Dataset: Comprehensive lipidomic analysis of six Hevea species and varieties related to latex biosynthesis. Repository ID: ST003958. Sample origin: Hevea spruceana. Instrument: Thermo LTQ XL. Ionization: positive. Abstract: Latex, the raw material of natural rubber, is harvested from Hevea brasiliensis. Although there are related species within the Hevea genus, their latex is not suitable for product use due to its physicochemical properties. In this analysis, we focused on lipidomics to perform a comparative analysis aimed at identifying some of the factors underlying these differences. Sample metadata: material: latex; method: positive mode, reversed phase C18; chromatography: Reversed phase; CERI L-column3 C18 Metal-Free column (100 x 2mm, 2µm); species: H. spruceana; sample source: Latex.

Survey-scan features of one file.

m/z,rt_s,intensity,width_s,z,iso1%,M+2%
225.0,675,2.9e3,34,-,-,-
299.1,676,5.6e3,146,-,-,-
219.2,676,3.6e3,29,-,-,-
519.2,678,3.8e3,36,-,-,-
715.2,679,5.0e3,40,-,-,-
359.0,679,4.9e3,18,-,-,-
356.1,679,3.2e3,18,-,-,-
415.1,681,3.7e3,12,-,-,-
639.2,681,3.4e3,29,-,-,-
1146.6,681,2.8e3,66,-,-,-
371.1,682,5.9e3,37,-,-,-
223.1,683,6.1e3,39,-,-,-
1129.9,683,5.6e3,108,-,-,-
341.1,684,6.6e3,22,-,-,-
349.2,684,2.8e3,9,-,-,-
281.1,684,4.3e3,71,-,-,-
249.1,685,3.6e3,19,-,-,-
219.2,685,2.2e3,13,-,-,-
532.4,688,3.3e3,35,-,-,-
297.1,688,3.2e3,34,-,-,-
445.1,688,2.6e3,8,-,-,-
576.6,688,2.5e3,15,-,-,-
523.3,691,4.4e3,12,-,-,-
265.3,691,4.3e3,15,-,-,-
519.2,691,2.9e3,35,-,-,-
309.3,694,4.5e3,13,-,-,-
283.3,696,3.7e3,27,-,-,-
282.3,696,5.7e3,17,-,-,-
209.1,696,2.4e3,29,-,-,-
746.4,699,1.6e3,8,-,-,-
341.1,701,6.7e3,22,-,-,-
639.2,701,3.7e3,12,-,-,-
297.1,701,2.2e3,13,-,-,-
311.3,702,1.8e3,6,-,-,-
745.3,703,3.5e3,51,-,-,-
687.2,703,3.5e3,20,-,-,-
219.2,703,3.3e3,26,-,-,-
283.3,703,2.7e3,24,-,-,-
249.1,706,3.1e3,15,-,-,-
532.4,708,3.4e3,23,-,-,-
